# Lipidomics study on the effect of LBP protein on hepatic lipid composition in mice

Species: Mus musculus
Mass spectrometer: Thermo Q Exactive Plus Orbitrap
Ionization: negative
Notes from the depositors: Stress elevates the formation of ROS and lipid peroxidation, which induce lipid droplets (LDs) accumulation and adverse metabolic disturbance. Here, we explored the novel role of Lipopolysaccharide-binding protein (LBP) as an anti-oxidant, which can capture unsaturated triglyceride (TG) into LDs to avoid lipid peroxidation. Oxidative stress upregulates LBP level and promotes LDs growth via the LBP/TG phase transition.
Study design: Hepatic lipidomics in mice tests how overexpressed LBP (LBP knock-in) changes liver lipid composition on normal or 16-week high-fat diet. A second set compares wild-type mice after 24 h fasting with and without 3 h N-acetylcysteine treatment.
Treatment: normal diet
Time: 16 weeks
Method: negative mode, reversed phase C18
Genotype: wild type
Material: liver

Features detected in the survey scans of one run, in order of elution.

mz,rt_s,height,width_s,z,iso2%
513.340,215,3.8e4,100,-,-
313.273,219,3.9e4,8,-,-
233.945,219,3.7e4,33,-,-
392.909,220,4.3e4,120,-,-
466.327,223,8.5e4,10,-,-
228.958,223,7.6e4,167,-,-
488.891,223,3.9e4,41,-,-
494.322,224,7.1e4,12,-,-
249.148,225,3.6e4,38,-,-
536.820,227,3.7e4,60,-,-
722.457,228,1.7e5,15,1,-
310.855,229,7.4e4,84,-,-
478.849,229,5.5e4,15,-,-
390.869,229,5.0e4,23,-,-
225.148,229,3.7e4,42,-,-
264.871,231,4.2e4,118,-,-
635.362,232,4.1e4,7,-,-
553.455,234,4.3e4,11,-,-
582.807,234,4.0e4,26,-,-
712.834,236,4.5e4,14,-,-
257.210,236,4.0e4,128,-,-
356.919,238,7.1e4,217,-,-
215.024,238,5.1e4,54,-,-
520.848,240,5.1e4,27,-,-
446.828,240,4.5e4,60,-,-
503.879,242,3.6e4,19,-,-
446.843,244,4.6e4,72,-,-
510.878,244,3.7e4,39,-,-
228.797,247,1.0e5,39,-,-
595.259,249,4.3e4,7,-,-
601.276,250,9.5e4,7,-,-
669.263,250,4.6e4,11,-,-
271.153,251,4.3e4,53,-,-
540.818,253,1.5e5,6,-,-
307.854,253,1.1e5,4,-,-
404.844,253,1.1e5,4,-,-
550.279,253,9.8e4,10,-,-
608.806,253,8.7e4,8,-,-
262.767,253,7.9e4,10,-,-
252.776,253,7.5e4,6,-,-
361.887,253,7.2e4,24,-,-
586.816,253,7.1e4,62,-,-
429.874,253,7.1e4,18,-,-
518.829,253,7.0e4,14,-,-
450.842,253,6.6e4,26,-,-
260.770,253,6.5e4,11,-,-
443.828,253,5.1e4,61,-,-
582.808,253,4.7e4,11,-,-
328.902,253,4.3e4,65,-,-
467.295,254,5.1e4,12,-,-
262.136,255,3.9e4,28,-,-
414.887,257,6.1e4,90,-,-
403.262,257,5.4e4,7,-,-
272.897,257,3.8e4,103,-,-
311.932,257,3.7e4,108,-,-
262.878,257,3.6e4,61,-,-
596.390,258,1.5e5,12,1,-
472.333,259,4.6e4,65,-,-
598.789,259,4.1e4,20,-,-
332.858,262,7.2e4,73,-,-
264.933,262,3.9e4,15,-,-
718.785,263,4.7e4,21,-,-
316.885,265,1.1e5,223,-,-
349.873,265,8.0e4,42,-,-
452.860,266,8.4e4,47,-,-
424.908,266,6.8e4,179,-,-
558.916,266,6.5e4,11,-,-
215.064,266,4.9e4,110,-,-
496.946,266,3.6e4,51,-,-
437.846,266,3.6e4,15,-,-
433.869,267,5.2e4,54,-,-
258.950,267,3.8e4,16,-,-
560.882,267,3.7e4,114,-,-
215.986,269,3.7e4,50,-,-
271.005,269,3.6e4,24,-,-
508.337,270,7.5e4,12,-,-
285.907,270,5.3e4,128,-,-
446.828,270,4.1e4,55,-,-
666.775,270,3.6e4,11,-,-
524.845,271,1.9e5,273,-,-
335.889,271,7.9e4,54,-,-
570.843,271,5.4e4,40,-,-
296.229,271,3.7e4,23,-,-
676.793,273,3.9e4,76,-,-
285.132,273,3.9e4,11,-,-
517.169,274,4.5e4,11,-,-
467.187,274,4.2e4,8,-,-
441.188,275,6.0e4,10,-,-
718.852,275,3.9e4,39,-,-
552.900,275,3.8e4,30,-,-
467.317,277,1.1e5,10,-,-
330.919,277,6.6e4,10,-,-
644.847,278,1.0e5,83,-,-
650.799,278,5.1e4,62,-,-
379.266,278,4.4e4,16,-,-
372.899,279,2.0e5,209,-,-
427.856,279,3.9e4,65,-,-
456.858,281,2.5e5,140,1,-
508.873,281,2.0e5,253,-,-
288.934,281,1.5e5,323,-,-
